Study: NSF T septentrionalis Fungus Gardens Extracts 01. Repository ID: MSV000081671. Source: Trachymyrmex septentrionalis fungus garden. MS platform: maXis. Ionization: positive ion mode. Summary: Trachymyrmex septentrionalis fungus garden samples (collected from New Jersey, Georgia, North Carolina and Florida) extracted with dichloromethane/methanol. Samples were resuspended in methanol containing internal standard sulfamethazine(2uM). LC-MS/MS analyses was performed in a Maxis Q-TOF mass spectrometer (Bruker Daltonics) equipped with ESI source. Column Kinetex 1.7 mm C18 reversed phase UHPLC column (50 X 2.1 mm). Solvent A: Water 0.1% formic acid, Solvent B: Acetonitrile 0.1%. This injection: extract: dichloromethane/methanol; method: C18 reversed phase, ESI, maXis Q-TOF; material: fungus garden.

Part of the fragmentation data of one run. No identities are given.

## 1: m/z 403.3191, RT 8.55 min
(197.0870 : 12) (280.1064 : 11) (293.2153 : 15) (297.1244 : 6) (337.2361 : 7) (353.1739 : 12) (355.2053 : 7) (360.3120 : 9) (384.3234 : 21) (385.1160 : 5) (397.2010 : 7) (403.3159 : 100)

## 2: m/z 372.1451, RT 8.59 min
(213.9816 : 9) (224.0194 : 6) (245.2197 : 2) (253.1501 : 6) (260.0189 : 32) (260.0982 : 4) (261.0240 : 17) (262.0080 : 6) (262.0940 : 7) (286.0114 : 5) (290.1607 : 5) (316.0854 : 100) (317.1050 : 6) (318.0884 : 8)

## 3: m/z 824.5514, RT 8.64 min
(184.0729 : 35) (218.9796 : 15) (241.1940 : 22) (259.2081 : 48) (261.2205 : 18) (267.1567 : 17) (267.2020 : 19) (279.2112 : 15) (287.0630 : 17) (333.2410 : 56) (335.2598 : 100) (336.2579 : 18) (337.2662 : 15) (349.2354 : 17) (367.3236 : 24) (389.2644 : 15) (413.2207 : 15) (413.2654 : 20) (473.1998 : 15) (483.3844 : 69) (498.3263 : 15) (511.3322 : 18) (519.2888 : 17) (529.3760 : 16) (566.5423 : 24) (569.4139 : 14) (611.4625 : 15) (715.4412 : 15) (741.4608 : 25) (743.4280 : 25) (763.4800 : 15) (783.4619 : 24) (811.4792 : 14) (821.4523 : 18) (821.5446 : 21) (822.5592 : 20)

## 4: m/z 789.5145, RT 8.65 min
(184.0744 : 100) (185.0757 : 11) (186.0059 : 6) (240.0910 : 6) (241.1145 : 9) (255.1356 : 6) (257.1842 : 6) (258.1925 : 7) (261.2177 : 9) (270.1741 : 6) (275.2038 : 21) (291.1906 : 6) (299.2042 : 7) (305.2047 : 7) (333.2416 : 9) (335.2571 : 49) (336.2598 : 8) (347.2220 : 9) (349.2389 : 10) (399.2951 : 7) (401.2331 : 6) (423.3326 : 6) (429.3843 : 8) (452.2151 : 8) (483.3805 : 39) (484.3811 : 6) (503.3393 : 9) (516.7894 : 7) (529.3890 : 9) (569.4244 : 10) (570.4208 : 6) (609.4520 : 9) (729.4731 : 6) (772.5330 : 8) (787.5333 : 6) (789.5236 : 13)

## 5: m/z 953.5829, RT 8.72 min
(175.0782 : 3) (184.0784 : 5) (185.1323 : 3) (225.0665 : 3) (229.1552 : 4) (273.1819 : 4) (339.2903 : 5) (391.1995 : 3) (428.2286 : 3) (431.2743 : 3) (463.3676 : 3) (495.3168 : 29) (496.3218 : 12) (497.3351 : 4) (560.3881 : 6) (583.2962 : 3) (590.5030 : 3) (616.2393 : 3) (651.2396 : 3) (660.3699 : 6) (674.8055 : 3) (781.5547 : 5) (845.5826 : 3) (848.4315 : 3) (855.6364 : 3) (935.5428 : 3) (945.5494 : 5) (949.5516 : 3) (949.6278 : 3) (949.6576 : 3) (950.5875 : 5) (950.6600 : 4) (951.5416 : 4) (951.5861 : 3) (951.6711 : 6) (953.5813 : 100)

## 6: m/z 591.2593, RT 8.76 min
(234.1948 : 1) (242.1741 : 2) (251.1463 : 1) (265.0359 : 2) (314.2682 : 1) (322.1571 : 2) (323.1927 : 1) (361.1643 : 2) (407.2999 : 1) (419.5000 : 2) (432.3150 : 2) (433.2506 : 1) (435.2865 : 2) (460.2216 : 2) (470.3748 : 2) (474.3191 : 1) (475.2128 : 1) (477.2358 : 2) (499.7679 : 2) (503.2262 : 2) (504.2224 : 2) (505.2187 : 1) (513.2308 : 1) (515.2405 : 1) (520.2345 : 1) (531.2416 : 8) (531.3000 : 2) (532.2406 : 5) (533.2571 : 7) (541.2466 : 2) (554.4310 : 2) (558.3833 : 2) (572.4489 : 2) (575.2518 : 2) (589.4083 : 2) (591.2596 : 100)

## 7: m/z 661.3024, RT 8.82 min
(217.1931 : 3) (227.1304 : 4) (447.2902 : 4) (459.2194 : 28) (460.2258 : 3) (461.2211 : 4) (462.2267 : 2) (473.2312 : 33) (474.2432 : 7) (475.2337 : 3) (487.2480 : 24) (488.2434 : 10) (489.2581 : 5) (503.2383 : 8) (504.2295 : 3) (505.2215 : 2) (515.2417 : 52) (516.2472 : 20) (517.2467 : 3) (518.2288 : 3) (519.2342 : 4) (519.2679 : 2) (520.2405 : 3) (531.2311 : 4) (543.2395 : 3) (547.2686 : 30) (548.2675 : 8) (575.2661 : 100) (576.2664 : 45) (577.2769 : 7) (601.2827 : 17) (602.2906 : 7) (631.4576 : 4) (659.3839 : 2) (659.4361 : 4) (661.3002 : 36)

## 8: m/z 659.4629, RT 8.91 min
(184.0765 : 37) (199.1685 : 26) (213.1121 : 45) (217.1255 : 36) (217.1790 : 34) (267.0856 : 29) (277.1141 : 35) (297.1072 : 34) (306.2412 : 36) (313.1876 : 26) (317.0833 : 26) (331.2083 : 51) (350.1945 : 31) (351.1215 : 28) (355.2620 : 41) (361.2399 : 28) (364.3172 : 40) (423.3603 : 26) (447.2888 : 100) (453.3145 : 36) (500.3381 : 32) (505.3351 : 34) (537.3502 : 35) (563.3827 : 60) (575.2855 : 40) (596.2458 : 31) (598.4550 : 34) (604.4571 : 27) (607.4276 : 36) (622.4149 : 27) (638.4733 : 28) (643.4279 : 32) (656.3872 : 26) (656.4462 : 56) (657.4198 : 36) (657.4577 : 52)

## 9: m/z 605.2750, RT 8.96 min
(177.0537 : 2) (263.1605 : 1) (474.2484 : 1) (487.2495 : 2) (488.2574 : 1) (531.2305 : 1) (532.2476 : 1) (545.2513 : 12) (546.2582 : 9) (547.2635 : 2) (573.2515 : 1) (577.2794 : 1) (603.4285 : 1) (605.2745 : 100)

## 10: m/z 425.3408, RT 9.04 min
(173.1382 : 7) (175.1117 : 6) (175.1459 : 7) (179.1388 : 5) (183.1153 : 7) (185.1332 : 4) (187.1112 : 4) (187.1529 : 6) (192.1635 : 4) (205.1611 : 6) (207.1709 : 5) (208.1735 : 5) (220.1805 : 5) (233.1644 : 4) (245.1877 : 5) (247.1695 : 5) (247.2043 : 10) (273.2198 : 31) (275.2000 : 4) (283.2022 : 5) (283.2333 : 4) (287.1984 : 7) (297.2243 : 4) (299.2372 : 8) (299.2706 : 4) (301.2121 : 11) (301.2601 : 5) (311.2415 : 4) (366.4133 : 5) (367.2699 : 5) (393.3039 : 5) (407.3237 : 9) (408.3354 : 4) (408.3725 : 5) (423.3495 : 8) (425.3382 : 100)

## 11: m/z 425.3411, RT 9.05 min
(171.1153 : 12) (183.0517 : 6) (183.1154 : 9) (201.1648 : 12) (205.1953 : 8) (217.1197 : 9) (217.1561 : 14) (219.1724 : 27) (231.1716 : 7) (233.1606 : 9) (247.1730 : 11) (255.1761 : 5) (273.1882 : 10) (273.2191 : 29) (274.2180 : 8) (275.2005 : 8) (283.2360 : 9) (291.2319 : 6) (301.1440 : 7) (301.2110 : 4) (301.2464 : 4) (333.1535 : 9) (381.4339 : 5) (392.3405 : 7) (407.3270 : 27) (409.3423 : 7) (410.4906 : 3) (423.2333 : 17) (423.4565 : 10) (425.3436 : 100)

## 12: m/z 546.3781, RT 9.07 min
(169.1107 : 4) (183.0666 : 24) (192.0723 : 4) (193.0192 : 5) (201.0727 : 6) (215.0743 : 5) (217.1936 : 7) (239.0503 : 4) (251.1280 : 4) (255.0876 : 6) (255.1566 : 4) (259.0899 : 5) (259.1334 : 5) (265.1524 : 5) (292.1740 : 7) (322.1349 : 4) (340.2868 : 5) (344.1855 : 4) (360.1754 : 5) (376.1859 : 4) (377.1920 : 11) (432.2379 : 9) (432.3072 : 7) (434.2469 : 28) (435.2522 : 9) (437.2132 : 8) (464.2997 : 4) (470.2078 : 5) (483.3379 : 16) (484.3384 : 15) (485.3468 : 6) (488.2956 : 6) (490.3136 : 17) (543.3698 : 16) (544.3573 : 26) (546.3755 : 100)

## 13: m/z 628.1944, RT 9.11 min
(207.0328 : 4) (223.0657 : 29) (224.0638 : 8) (225.0427 : 33) (226.0431 : 9) (227.0340 : 5) (266.1367 : 18) (266.9971 : 16) (267.1429 : 3) (268.9844 : 5) (279.2371 : 3) (281.0516 : 13) (285.0092 : 42) (286.0083 : 11) (287.0100 : 7) (293.1721 : 4) (297.0879 : 3) (299.0621 : 38) (300.0634 : 14) (301.0670 : 5) (303.0218 : 13) (308.1506 : 6) (341.0184 : 10) (355.0703 : 100) (356.0703 : 38) (357.0740 : 19) (358.0705 : 4) (359.0269 : 27) (360.0309 : 7) (361.0317 : 4) (371.1051 : 4) (373.0818 : 10) (374.0731 : 3) (430.0927 : 3) (463.2971 : 4) (625.2888 : 5)

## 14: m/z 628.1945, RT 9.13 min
(223.0638 : 49) (224.0659 : 11) (225.0402 : 28) (226.0436 : 7) (227.0211 : 9) (248.1280 : 11) (260.1374 : 6) (266.1404 : 9) (267.0001 : 21) (268.9771 : 4) (281.0504 : 13) (283.0579 : 5) (284.1515 : 5) (285.0073 : 35) (286.0088 : 13) (287.0127 : 10) (299.0615 : 77) (299.1123 : 4) (300.0603 : 14) (303.0173 : 5) (340.0372 : 5) (341.0146 : 28) (342.0157 : 6) (343.0070 : 7) (355.0694 : 100) (356.0713 : 39) (357.0725 : 17) (359.0284 : 34) (361.0242 : 9) (371.1131 : 9) (373.0818 : 19) (375.0831 : 4) (430.0920 : 8) (463.2984 : 8) (570.3820 : 4) (625.2806 : 6)

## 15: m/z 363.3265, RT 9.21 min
(192.1891 : 50) (195.1730 : 33) (198.1898 : 42) (209.1900 : 34) (240.2735 : 98) (241.2746 : 40) (247.1064 : 39) (247.2408 : 56) (252.2317 : 57) (259.2405 : 31) (265.2534 : 32) (280.2639 : 37) (282.2790 : 100) (306.2887 : 29) (308.2979 : 36) (317.3266 : 43) (325.1382 : 31) (346.3179 : 25) (361.1422 : 48)

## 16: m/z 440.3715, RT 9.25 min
(177.1606 : 11) (178.1643 : 14) (187.1457 : 15) (189.1622 : 24) (191.1427 : 15) (193.1996 : 13) (203.1841 : 12) (207.1771 : 20) (215.1384 : 12) (215.1781 : 23) (217.1656 : 12) (217.1991 : 12) (219.1773 : 17) (219.2049 : 18) (233.1545 : 17) (233.1914 : 39) (233.2247 : 13) (235.2405 : 15) (247.2062 : 14) (261.2544 : 16) (271.2403 : 12) (275.2668 : 13) (277.2893 : 45) (278.2919 : 12) (283.2008 : 18) (288.2491 : 14) (301.2122 : 18) (317.3176 : 58) (318.3202 : 32) (319.3282 : 13) (325.2564 : 12) (327.3070 : 39) (328.3058 : 14) (345.3130 : 100) (346.3190 : 14) (421.3468 : 22)

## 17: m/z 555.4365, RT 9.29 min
(180.1433 : 3) (181.1248 : 3) (190.1229 : 18) (191.1112 : 2) (192.1422 : 2) (206.1218 : 3) (208.1335 : 14) (209.1156 : 10) (211.0580 : 2) (218.1186 : 11) (219.1202 : 5) (225.0427 : 4) (236.1288 : 100) (237.1332 : 9) (238.1393 : 4) (252.1279 : 2) (254.1386 : 38) (255.1442 : 6) (303.1595 : 3) (386.2253 : 4) (391.2831 : 10) (392.2852 : 3) (444.2932 : 3)

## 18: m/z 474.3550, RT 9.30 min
(169.0890 : 6) (183.0629 : 3) (186.0051 : 6) (189.0905 : 5) (197.0780 : 4) (210.0987 : 5) (213.1303 : 3) (235.1698 : 5) (237.0787 : 4) (248.0916 : 4) (250.1117 : 8) (262.7387 : 2) (283.1697 : 5) (286.7935 : 3) (310.0674 : 4) (362.2320 : 63) (363.1933 : 4) (363.2336 : 14) (364.2452 : 4) (365.0850 : 2) (366.3831 : 2) (395.3267 : 3) (397.2988 : 4) (399.3709 : 8) (411.3199 : 3) (417.3246 : 3) (439.3116 : 4) (445.4176 : 4) (454.3285 : 3) (456.3751 : 3) (456.4605 : 2) (459.4009 : 5) (471.3374 : 9) (474.3535 : 100)

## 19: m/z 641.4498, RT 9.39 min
(203.1547 : 4) (204.1392 : 5) (206.1761 : 5) (207.1234 : 4) (217.1210 : 5) (221.1115 : 4) (235.1317 : 15) (258.2470 : 5) (260.1275 : 4) (263.1237 : 10) (271.1774 : 6) (274.1251 : 5) (278.1388 : 5) (279.1466 : 7) (281.1396 : 17) (282.1460 : 5) (283.2757 : 4) (285.0728 : 4) (288.1927 : 4) (313.2680 : 10) (316.2422 : 4) (317.1850 : 11) (335.1935 : 15) (338.2184 : 4) (365.1886 : 5) (381.2786 : 4) (388.2438 : 6) (391.2762 : 5) (470.2978 : 4) (477.3185 : 100) (478.3218 : 23) (479.3237 : 5) (579.3618 : 5) (584.4059 : 5) (639.4369 : 6) (641.4513 : 10)

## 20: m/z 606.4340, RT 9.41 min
(177.1262 : 12) (207.1387 : 10) (217.1209 : 35) (235.1330 : 42) (241.1164 : 11) (258.1447 : 39) (259.1508 : 11) (265.1723 : 10) (271.1388 : 11) (274.1907 : 12) (276.1597 : 100) (277.1630 : 12) (283.0947 : 12) (322.1619 : 47) (336.1819 : 52) (351.2696 : 10) (364.1757 : 35) (365.1956 : 15) (365.3234 : 13) (382.1910 : 31) (388.2859 : 17) (434.2886 : 25) (436.2748 : 16) (447.3532 : 11) (450.3417 : 15) (453.3352 : 11) (461.2415 : 15) (484.3863 : 12) (494.3064 : 12) (547.2789 : 20) (548.2584 : 14) (579.2885 : 10) (603.4402 : 16) (604.4364 : 25) (604.4791 : 15) (606.4321 : 51)

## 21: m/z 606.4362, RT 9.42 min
(188.1132 : 7) (189.1295 : 8) (201.1290 : 9) (204.1003 : 8) (217.1233 : 46) (234.1549 : 9) (235.1325 : 58) (236.1337 : 11) (258.1489 : 48) (263.1649 : 7) (276.1577 : 100) (277.1614 : 30) (294.1672 : 13) (295.2032 : 10) (306.2085 : 9) (318.1745 : 15) (322.1687 : 58) (336.1794 : 72) (351.2598 : 11) (364.1799 : 25) (365.1654 : 11) (382.1925 : 12) (383.1757 : 7) (434.2880 : 52) (435.2934 : 15) (443.2999 : 9) (448.3134 : 12) (494.3148 : 13) (495.3144 : 13) (521.2388 : 9) (547.2703 : 25) (549.2424 : 15) (573.4368 : 8) (591.2413 : 7) (603.4516 : 15) (606.4360 : 78)

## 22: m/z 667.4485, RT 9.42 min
(235.1506 : 7) (235.2133 : 7) (239.0977 : 7) (262.2529 : 9) (267.0801 : 9) (280.1613 : 9) (280.2694 : 16) (283.1118 : 8) (299.1480 : 13) (311.1003 : 9) (312.1093 : 7) (313.1202 : 13) (329.1136 : 100) (329.2312 : 7) (339.1003 : 9) (357.1070 : 62) (358.1129 : 10) (389.1317 : 42) (389.2277 : 13) (431.2844 : 8) (437.3401 : 13) (469.2820 : 12) (541.3433 : 42) (542.3486 : 17) (581.3738 : 8) (582.3958 : 8) (604.4091 : 7) (605.3973 : 9) (621.4269 : 16) (649.4442 : 11) (650.5941 : 7) (664.3695 : 9) (664.5065 : 8) (665.4168 : 26) (665.4646 : 16) (667.4561 : 22)

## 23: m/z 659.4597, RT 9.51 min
(223.1471 : 3) (292.2242 : 3) (296.1416 : 4) (331.1926 : 3) (333.1396 : 5) (335.1961 : 4) (347.1302 : 5) (353.2099 : 13) (354.2035 : 4) (381.2751 : 6) (383.1512 : 3) (386.2160 : 3) (393.3517 : 4) (403.2063 : 3) (417.2674 : 12) (418.2696 : 6) (443.3369 : 6) (465.3324 : 6) (487.3160 : 6) (493.1842 : 3) (547.3391 : 14) (577.4526 : 10) (578.4662 : 6) (579.2158 : 11) (580.2148 : 4) (599.4388 : 31) (599.5378 : 4) (600.4396 : 11) (607.2166 : 5) (619.4575 : 3) (639.2359 : 5) (641.2463 : 4) (642.2569 : 3) (657.2783 : 4) (657.4337 : 19) (659.4639 : 100)

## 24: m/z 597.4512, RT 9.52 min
(182.0795 : 7) (187.1519 : 4) (193.1812 : 4) (201.1664 : 4) (203.1480 : 3) (215.1816 : 4) (218.1876 : 3) (224.1512 : 4) (226.1429 : 4) (248.1585 : 4) (255.2156 : 4) (259.2036 : 7) (261.2249 : 7) (268.2148 : 4) (295.2076 : 3) (308.2643 : 3) (312.2933 : 3) (328.2714 : 4) (349.2281 : 3) (355.2068 : 3) (355.2965 : 5) (399.3105 : 3) (405.3548 : 18) (423.3614 : 100) (423.4919 : 3) (424.3644 : 48) (425.3493 : 4) (426.3723 : 3) (457.3968 : 4) (470.3312 : 4) (483.3712 : 3) (484.3513 : 3) (562.4882 : 4) (594.2819 : 6) (595.3129 : 3) (595.4367 : 5)

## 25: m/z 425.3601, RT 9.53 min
(173.1347 : 3) (175.1489 : 4) (185.1368 : 2) (186.9945 : 2) (189.1560 : 3) (195.1053 : 2) (201.0258 : 3) (201.1305 : 3) (205.1190 : 3) (208.1730 : 2) (213.0468 : 2) (217.1596 : 2) (219.1363 : 2) (224.1469 : 2) (229.0561 : 3) (239.1507 : 3) (239.1780 : 5) (247.1349 : 2) (251.1821 : 2) (257.2232 : 2) (259.2310 : 4) (269.1971 : 2) (303.2745 : 2) (316.0768 : 2) (317.1739 : 2) (324.3643 : 2) (331.1866 : 3) (347.3351 : 2) (355.2670 : 3) (367.4555 : 2) (393.3479 : 4) (398.3451 : 2) (411.3770 : 2) (423.2844 : 2) (423.3606 : 3) (425.3611 : 100)

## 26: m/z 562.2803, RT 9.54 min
(178.1000 : 3) (189.1319 : 10) (197.1196 : 2) (208.1340 : 3) (231.1716 : 6) (233.1541 : 8) (237.1371 : 2) (247.2050 : 100) (247.2607 : 3) (248.2110 : 14) (251.1157 : 4) (281.2924 : 7) (282.2778 : 38) (283.1682 : 4) (301.0551 : 4) (310.3112 : 24) (316.0955 : 2) (321.2357 : 2) (323.2464 : 2) (339.2240 : 3) (356.1221 : 10) (366.3005 : 2) (388.2743 : 2) (395.2990 : 12) (396.2989 : 4) (397.3015 : 3) (406.2948 : 2) (407.2358 : 2) (443.4192 : 2) (459.4096 : 3) (501.3895 : 5) (506.2376 : 3) (546.4316 : 3) (559.3682 : 3) (559.4632 : 3) (562.2780 : 18)

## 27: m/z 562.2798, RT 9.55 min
(189.1305 : 10) (197.0744 : 4) (206.0516 : 4) (214.0355 : 4) (215.1882 : 5) (221.1537 : 4) (233.1539 : 20) (236.1263 : 4) (247.2057 : 100) (248.2110 : 20) (251.0459 : 7) (263.1789 : 4) (264.1313 : 4) (266.0713 : 5) (267.2202 : 4) (278.1950 : 5) (281.2909 : 7) (282.2805 : 63) (283.1638 : 7) (290.1399 : 5) (300.0468 : 4) (307.1534 : 4) (309.3264 : 8) (310.3117 : 45) (325.2124 : 5) (327.0576 : 4) (327.3343 : 13) (339.2341 : 10) (347.1821 : 4) (356.1155 : 17) (362.1798 : 4) (380.4232 : 5) (390.2496 : 5) (395.2826 : 6) (544.4684 : 4) (562.2737 : 10)

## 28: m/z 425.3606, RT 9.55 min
(185.1323 : 7) (187.0042 : 9) (195.0752 : 8) (195.1437 : 5) (203.1866 : 6) (205.1286 : 6) (211.1440 : 4) (215.0246 : 7) (215.1765 : 8) (227.1826 : 6) (253.1579 : 5) (254.2230 : 6) (261.1844 : 10) (275.1804 : 9) (276.0959 : 6) (276.9396 : 7) (289.1350 : 9) (291.1585 : 6) (295.1982 : 6) (297.2601 : 8) (299.1655 : 8) (299.2764 : 8) (327.2791 : 10) (328.1371 : 6) (329.2746 : 4) (331.2971 : 5) (380.3229 : 9) (381.2437 : 8) (393.3611 : 9) (397.3233 : 5) (408.3190 : 6) (411.3582 : 9) (423.2488 : 7) (423.3127 : 7) (423.3571 : 4) (425.3589 : 100)

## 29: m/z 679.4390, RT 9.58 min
(184.0739 : 14) (193.0892 : 18) (193.1173 : 8) (205.1612 : 6) (221.0856 : 8) (222.0774 : 6) (237.0769 : 10) (239.0904 : 59) (257.1111 : 7) (258.1017 : 5) (267.1584 : 9) (271.1206 : 6) (277.1767 : 5) (313.1616 : 13) (335.2597 : 9) (367.2417 : 7) (398.1345 : 6) (425.3433 : 7) (447.2665 : 7) (495.2685 : 7) (507.3183 : 7) (509.2907 : 6) (537.4806 : 10) (564.3375 : 6) (567.3097 : 19) (568.3174 : 7) (591.2593 : 14) (592.2873 : 6) (617.4169 : 8) (618.4466 : 8) (619.4267 : 16) (659.2736 : 9) (676.4615 : 12) (677.4299 : 36) (677.5195 : 8) (679.4422 : 100)

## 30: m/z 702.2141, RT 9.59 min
(223.0648 : 20) (224.0678 : 5) (225.0428 : 22) (226.0449 : 3) (266.9995 : 8) (268.9886 : 4) (281.0516 : 16) (285.0104 : 27) (286.0148 : 4) (287.0073 : 3) (297.0809 : 3) (299.0621 : 54) (300.0630 : 8) (301.0599 : 7) (303.0211 : 7) (341.0184 : 17) (342.0185 : 5) (342.9993 : 4) (355.0698 : 100) (356.0719 : 29) (357.0671 : 23) (358.0641 : 3) (358.0800 : 4) (359.0285 : 49) (360.0294 : 16) (361.0260 : 8) (371.0999 : 12) (372.0959 : 5) (373.0790 : 10) (375.0820 : 4) (417.2417 : 4) (429.0899 : 19) (430.0911 : 9) (431.0814 : 3) (529.3641 : 3) (563.5060 : 5)
